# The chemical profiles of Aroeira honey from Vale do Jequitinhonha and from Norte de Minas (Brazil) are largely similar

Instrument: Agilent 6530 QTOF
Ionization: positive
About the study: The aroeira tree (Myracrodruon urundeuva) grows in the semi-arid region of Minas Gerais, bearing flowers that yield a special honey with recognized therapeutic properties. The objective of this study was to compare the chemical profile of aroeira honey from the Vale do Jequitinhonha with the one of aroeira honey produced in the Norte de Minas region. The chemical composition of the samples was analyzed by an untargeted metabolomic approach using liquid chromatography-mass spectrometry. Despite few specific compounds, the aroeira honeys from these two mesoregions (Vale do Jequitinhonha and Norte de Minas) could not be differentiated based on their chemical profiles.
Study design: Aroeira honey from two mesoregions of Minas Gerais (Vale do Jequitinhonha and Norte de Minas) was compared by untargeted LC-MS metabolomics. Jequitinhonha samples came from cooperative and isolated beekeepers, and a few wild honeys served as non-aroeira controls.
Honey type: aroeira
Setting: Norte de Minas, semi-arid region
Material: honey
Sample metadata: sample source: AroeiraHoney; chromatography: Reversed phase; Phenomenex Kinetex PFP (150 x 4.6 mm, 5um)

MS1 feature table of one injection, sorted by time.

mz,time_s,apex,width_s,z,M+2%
227.126,410,1.4e3,8,-,-
342.107,410,1.3e3,4,-,-
156.078,411,2.5e3,4,-,-
134.944,411,1.2e3,12,-,-
122.969,411,1.6e3,16,-,-
140.961,411,1.3e3,13,-,-
243.123,411,1.2e3,4,-,-
191.117,412,3.1e3,4,-,-
281.122,412,2.7e3,7,-,-
173.107,412,2.1e3,3,-,-
501.160,412,1.4e3,3,-,-
157.077,412,1.3e3,5,-,-
255.270,412,1.2e3,7,-,-
134.060,412,1.0e3,3,-,-
132.044,412,4.5e3,6,1,-
221.092,412,3.1e3,13,-,-
191.120,412,2.9e3,5,-,-
265.024,413,1.6e3,25,-,-
529.151,413,1.2e3,3,-,-
105.034,413,1.0e3,14,-,-
262.108,413,1.9e3,8,-,-
124.991,413,1.2e3,3,-,-
141.003,413,1.2e3,6,-,-
188.072,413,1.1e3,7,-,-
156.925,413,1.0e3,8,-,-
367.150,414,4.1e3,4,-,-
234.112,414,1.9e3,7,-,-
343.130,414,1.3e3,5,-,-
217.105,414,4.0e3,26,1,-
118.065,414,1.7e3,5,-,-
174.056,414,1.5e3,4,-,-
140.956,414,1.1e3,4,-,-
164.073,414,1.0e3,4,-,-
158.061,415,4.3e3,9,-,-
146.060,415,2.1e3,9,-,-
178.094,415,1.9e3,4,-,-
107.072,415,1.1e3,12,-,-
111.045,415,1.1e3,18,-,-
192.068,415,2.0e3,3,-,-
148.040,415,1.0e3,7,-,-
160.076,416,4.2e3,8,-,-
152.903,416,1.3e3,22,-,-
216.125,416,1.1e3,5,-,-
120.044,416,1.0e3,6,-,-
138.964,417,2.3e3,8,-,-
109.102,417,1.0e3,6,-,-
170.996,417,1.3e3,34,-,-
333.104,418,1.2e3,13,-,-
165.901,418,1.1e3,12,-,-
382.148,418,1.0e3,25,-,-
381.142,418,2.4e3,8,-,-
231.085,418,1.6e3,5,-,-
365.106,419,1.2e3,20,-,-
241.944,419,2.4e3,75,-,-
113.060,419,1.2e3,4,-,-
294.135,419,1.1e3,11,-,-
102.128,420,1.9e3,11,-,-
279.160,420,1.5e3,22,-,-
116.071,420,1.0e3,11,-,-
227.127,421,2.7e3,5,-,-
149.061,421,1.6e3,8,-,-
414.268,421,1.5e3,15,-,-
122.971,421,1.5e3,7,-,-
326.160,422,1.4e3,4,-,-
140.955,422,1.2e3,4,-,-
122.967,423,1.3e3,9,-,-
317.114,423,1.2e3,6,-,-
301.187,424,1.2e3,7,-,-
419.316,424,1.0e3,21,-,-
141.961,424,1.3e3,7,-,-
260.091,424,1.1e3,4,-,-
441.299,424,1.1e3,12,-,-
112.956,425,1.5e3,7,-,-
136.077,425,1.5e3,4,-,-
137.964,425,1.3e3,8,-,-
149.059,425,1.5e3,7,-,-
329.143,425,1.2e3,8,-,-
166.959,426,1.2e3,34,-,-
178.123,426,1.0e3,10,-,-
132.081,426,3.3e3,6,-,-
289.156,426,2.0e3,4,-,-
144.102,426,1.4e3,16,-,-
126.969,427,1.4e3,22,-,-
107.050,428,3.0e3,5,-,-
512.375,428,3.0e3,6,-,-
125.095,428,1.1e3,5,-,-
104.058,428,2.2e3,4,-,-
309.095,429,2.6e3,4,-,-
513.377,429,1.8e3,4,-,-
306.132,429,1.5e3,12,-,-
185.111,429,1.3e3,8,-,-
231.084,429,1.1e3,21,-,-
529.151,429,1.1e3,3,-,-
349.140,429,3.5e3,4,-,-
145.075,429,1.8e3,5,-,-
303.144,429,1.3e3,9,-,-
501.156,429,1.1e3,13,-,-
276.123,430,3.7e3,5,1,-
446.203,430,3.3e3,13,1,-
248.130,430,1.6e3,3,-,-
273.098,430,1.4e3,3,-,-
113.964,431,2.5e3,75,-,-
126.949,431,1.6e3,2,-,-
244.941,432,1.9e3,5,-,-
152.981,432,1.8e3,17,-,-
339.106,432,1.4e3,15,-,-
129.103,432,1.1e3,11,-,-
339.103,432,1.8e3,5,-,-
134.097,432,1.6e3,15,-,-
186.149,433,4.5e3,42,-,-
223.063,433,1.1e3,6,-,-
122.967,433,1.9e3,5,-,-
167.035,433,1.4e3,6,-,-
245.077,434,1.3e3,9,-,-
179.073,434,1.0e3,3,-,-
173.109,434,3.3e3,6,-,-
161.060,434,2.4e3,9,-,-
329.173,434,2.0e3,6,1,-
120.954,434,1.6e3,14,-,-
353.302,434,1.6e3,9,-,-
286.159,434,1.3e3,3,-,-
121.029,435,2.7e3,6,-,-
232.135,435,2.0e3,4,-,-
289.097,435,1.9e3,5,1,-
109.102,435,1.5e3,8,-,-
140.959,435,1.3e3,14,-,-
943.990,435,1.3e3,9,-,-
211.152,435,1.3e3,4,-,-
105.037,435,1.1e3,4,-,-
169.124,435,1.1e3,9,-,-
149.059,435,2.8e3,7,-,-
123.116,435,2.5e3,7,-,-
315.157,435,1.5e3,32,-,-
192.105,435,1.1e3,10,-,-
133.053,436,2.5e3,6,-,-
111.044,436,1.4e3,7,-,-
180.088,436,1.3e3,4,-,-
248.129,437,2.1e3,10,-,-
222.073,437,1.5e3,4,-,-
405.173,437,1.4e3,8,-,-
166.087,437,1.3e3,6,-,-
175.086,437,1.3e3,3,-,-
162.110,437,1.1e3,6,-,-
154.087,437,4.6e3,5,1,-
200.092,437,2.0e3,6,-,-
156.139,438,1.3e3,5,-,-
395.183,438,1.3e3,3,-,-
191.118,438,1.2e3,4,-,-
160.077,438,3.0e3,3,-,-
286.156,438,1.5e3,16,-,-
256.155,438,1.4e3,5,-,-
127.073,438,1.2e3,18,-,-
139.111,438,1.1e3,7,-,-
154.977,438,1.1e3,9,-,-
222.026,439,1.3e3,5,-,-
208.134,439,1.3e3,3,-,-
167.050,439,2.7e3,4,-,-
101.039,439,2.3e3,4,-,-
123.060,439,2.3e3,3,-,-
111.060,439,1.8e3,4,-,-
142.086,439,1.8e3,4,-,-
128.144,440,3.5e3,28,-,-
117.058,440,2.5e3,8,-,-
109.045,440,2.1e3,4,-,-
365.108,440,1.2e3,12,-,-
141.003,440,1.2e3,5,-,-
414.267,441,1.5e3,7,-,-
137.061,441,1.2e3,6,-,-
153.090,441,1.1e3,3,-,-
389.179,441,3.3e3,5,-,-
194.117,441,1.5e3,8,-,-
135.044,441,1.1e3,10,-,-
129.102,442,1.3e3,3,-,-
351.083,442,1.1e3,8,-,-
216.979,443,1.4e3,21,-,-
107.073,444,2.2e3,18,-,-
247.110,444,1.3e3,4,-,-
244.942,445,1.8e3,46,-,-
145.077,445,1.7e3,5,-,-
190.087,445,3.4e3,33,-,-
140.956,445,1.2e3,3,-,-
258.170,446,1.6e3,15,-,-
305.115,446,1.5e3,4,-,-
154.050,447,2.6e3,4,-,-
222.115,447,1.4e3,6,-,-
176.108,447,4.6e3,5,1,-
109.067,447,1.2e3,10,-,-
371.315,447,1.2e3,7,-,-
395.183,448,2.5e3,3,-,-
176.072,448,2.1e3,5,-,-
185.112,448,1.7e3,17,-,-
279.161,448,1.7e3,16,-,-
159.066,448,3.0e3,5,-,-
149.060,448,2.6e3,24,-,-
126.949,448,1.0e3,16,-,-
241.108,449,1.1e3,5,-,-
131.930,449,4.7e3,132,-,-
134.893,449,1.4e3,7,-,-
365.101,450,1.1e3,8,-,-
310.092,450,1.4e3,9,-,-
300.181,451,2.9e3,4,-,-
322.130,451,1.7e3,6,-,-
170.997,451,1.2e3,21,-,-
313.129,452,3.5e3,5,1,-
289.120,452,1.2e3,4,-,-
146.061,452,2.6e3,4,-,-
110.071,452,1.7e3,37,-,-
189.078,452,1.7e3,5,-,-
245.079,453,1.3e3,4,-,-
109.944,453,1.2e3,3,-,-
107.085,453,1.1e3,6,-,-
322.202,454,3.8e3,6,1,-
127.039,454,2.1e3,12,-,-
207.032,454,1.2e3,10,-,-
254.996,454,1.1e3,8,-,-
165.055,454,2.7e3,4,-,-
360.109,454,1.6e3,11,-,-
545.127,454,1.4e3,3,-,-
143.036,454,1.3e3,6,-,-
581.093,454,1.1e3,3,-,-
151.030,454,1.1e3,6,-,-
137.060,455,3.7e3,4,-,-
281.104,455,2.2e3,3,-,-
327.107,455,1.8e3,4,-,-
273.184,455,1.3e3,19,-,-
382.149,455,1.2e3,12,-,-
138.965,455,1.2e3,15,-,-
204.058,455,1.2e3,10,-,-
365.109,455,1.2e3,4,-,-
591.121,455,1.1e3,3,-,-
261.044,455,1.0e3,9,-,-
310.098,455,3.0e3,4,-,-
110.976,455,2.8e3,65,-,-
109.065,455,1.6e3,6,-,-
170.996,456,1.5e3,11,-,-
391.209,456,1.2e3,10,-,-
136.075,456,4.4e3,4,-,-
391.285,456,3.1e3,85,-,-
502.192,457,1.5e3,8,-,-
126.967,457,1.5e3,37,-,-
140.958,457,1.3e3,27,-,-
382.148,457,1.0e3,26,-,-
227.125,458,1.7e3,6,-,-
202.084,458,1.6e3,5,-,-
129.103,458,1.1e3,27,-,-
158.997,458,1.1e3,11,-,-
240.943,458,2.7e3,80,-,-
322.201,458,2.3e3,4,-,-
134.097,458,1.8e3,5,-,-
202.087,458,1.7e3,4,-,-
298.098,458,1.7e3,3,-,-
258.173,458,1.1e3,5,-,-
291.134,459,2.8e3,5,-,-
118.919,459,3.6e3,117,-,-
166.960,459,1.2e3,4,-,-
374.181,460,1.3e3,7,-,-
334.125,460,1.7e3,5,-,-
389.179,460,1.4e3,7,-,-
216.982,460,1.3e3,11,-,-
281.137,461,1.6e3,7,-,-
398.181,461,1.5e3,3,-,-
923.013,461,4.6e3,56,-,-
315.157,461,2.0e3,22,-,-
303.146,461,1.4e3,3,-,-
148.076,461,1.4e3,5,-,-
105.034,461,1.2e3,12,-,-
122.970,461,1.2e3,22,-,-
392.288,461,1.0e3,23,-,-
302.194,462,1.2e3,14,-,-
138.092,462,1.1e3,4,-,-
165.102,462,4.7e3,5,1,-
295.134,462,1.0e3,5,-,-
245.083,462,1.0e3,6,-,-
144.099,462,1.0e3,7,-,-
239.146,463,1.2e3,6,-,-
175.086,463,1.1e3,3,-,-
105.070,464,4.2e3,8,-,-
294.134,464,3.8e3,12,-,-
238.144,464,3.3e3,6,-,-
193.931,464,1.1e3,4,-,-
312.145,464,3.1e3,10,-,-
153.139,465,3.4e3,22,-,-
275.106,465,2.9e3,4,-,-
266.139,465,2.3e3,5,-,-
360.156,465,2.0e3,10,-,-
162.093,465,1.1e3,8,-,-
208.096,465,1.0e3,13,-,-
305.115,465,1.0e3,4,-,-
152.982,465,1.4e3,12,-,-
341.264,465,1.2e3,12,-,-
193.096,466,1.0e3,3,-,-
361.107,466,1.6e3,4,-,-
309.098,467,4.1e3,7,-,-
262.135,467,2.1e3,12,-,-
165.054,467,1.3e3,8,-,-
943.991,467,1.1e3,36,-,-
313.124,467,1.0e3,7,-,-
146.060,468,2.0e3,5,-,-
320.124,468,1.1e3,3,-,-
320.188,468,1.4e3,4,-,-
247.109,469,2.7e3,5,-,-
167.033,469,1.4e3,12,-,-
368.106,469,1.2e3,9,-,-
414.270,469,1.9e3,58,-,-
365.104,469,1.3e3,4,-,-
363.119,469,1.3e3,12,-,-
264.125,470,1.3e3,3,-,-
441.298,470,1.2e3,35,-,-
310.126,470,1.1e3,11,-,-
325.271,470,1.0e3,14,-,-
188.108,470,1.0e3,5,-,-
257.094,471,1.4e3,4,-,-
167.036,471,1.0e3,5,-,-
303.151,471,1.3e3,5,-,-
289.093,471,1.1e3,6,-,-
211.153,471,1.1e3,3,-,-
320.185,472,1.7e3,5,-,-
122.966,472,1.4e3,5,-,-
157.076,472,4.7e3,4,-,-
363.115,472,1.3e3,7,-,-
131.069,472,1.1e3,4,-,-
186.091,473,1.5e3,5,-,-
138.964,473,1.2e3,10,-,-
225.111,473,1.9e3,14,-,-
273.184,473,1.0e3,6,-,-
105.034,474,1.1e3,5,-,-
151.112,474,1.1e3,7,-,-
275.111,474,2.5e3,11,-,-
258.153,474,1.0e3,3,-,-
141.958,475,1.5e3,18,-,-
309.096,475,1.1e3,5,-,-
146.060,476,2.1e3,5,-,-
144.102,476,1.4e3,7,-,-
134.942,476,1.2e3,4,-,-
123.100,476,1.1e3,5,-,-
243.941,476,1.0e3,16,-,-
243.114,476,1.2e3,5,-,-
310.166,476,1.0e3,5,-,-
479.165,477,1.3e3,5,-,-
140.961,477,1.1e3,4,-,-
319.129,477,3.7e3,16,1,-
387.163,477,2.6e3,4,-,-
216.979,477,1.2e3,9,-,-
331.128,477,1.1e3,3,-,-
313.121,477,1.0e3,4,-,-
371.168,478,3.1e3,3,-,-
107.049,478,3.0e3,4,-,-
120.056,478,2.8e3,4,-,-
349.138,478,2.8e3,4,-,-
365.105,478,2.3e3,5,-,-
149.060,478,2.2e3,17,-,-
391.208,478,1.2e3,13,-,-
359.119,478,1.0e3,6,-,-
367.150,478,4.0e3,8,-,-
234.044,478,3.3e3,5,-,-
119.049,478,2.5e3,4,-,-
218.078,478,1.9e3,4,-,-
117.058,478,1.5e3,5,-,-
108.057,479,4.0e3,4,-,-
501.159,479,2.6e3,4,1,-
399.126,479,1.3e3,2,-,-
236.131,479,1.2e3,4,-,-
323.159,479,3.2e3,5,-,-
360.107,479,3.1e3,7,-,-
305.151,479,1.5e3,6,-,-
551.234,479,1.5e3,4,-,-
152.981,479,1.4e3,31,-,-
170.995,479,1.2e3,4,-,-
168.103,479,1.2e3,3,-,-
323.164,480,2.7e3,5,-,-
231.120,480,2.4e3,15,-,-
310.129,480,2.3e3,6,-,-
445.796,480,2.1e3,23,-,-
320.184,481,1.5e3,4,-,-
225.108,481,1.4e3,12,-,-
485.126,482,1.1e3,5,-,-
545.126,482,1.0e3,4,-,-
253.098,482,1.0e3,11,-,-
302.197,483,3.5e3,4,-,-
192.101,483,1.7e3,2,-,-
228.104,483,1.7e3,4,-,-
281.102,483,1.2e3,2,-,-
126.949,483,1.1e3,13,-,-
129.055,483,1.0e3,13,-,-
363.114,483,1.5e3,10,-,-
135.045,483,1.1e3,8,-,-
529.202,484,4.0e3,12,-,-
351.082,484,1.5e3,5,-,-
105.034,484,1.2e3,14,-,-
119.087,484,1.1e3,7,-,-
109.946,484,1.1e3,3,-,-
258.076,484,3.0e3,3,-,-
165.054,484,1.9e3,4,-,-
296.148,484,1.8e3,11,-,-
289.091,484,1.4e3,6,-,-
237.077,484,1.0e3,6,-,-
121.029,485,3.3e3,11,-,-
297.240,485,2.5e3,5,-,-
315.160,485,2.1e3,4,1,-
279.159,485,1.8e3,54,-,-
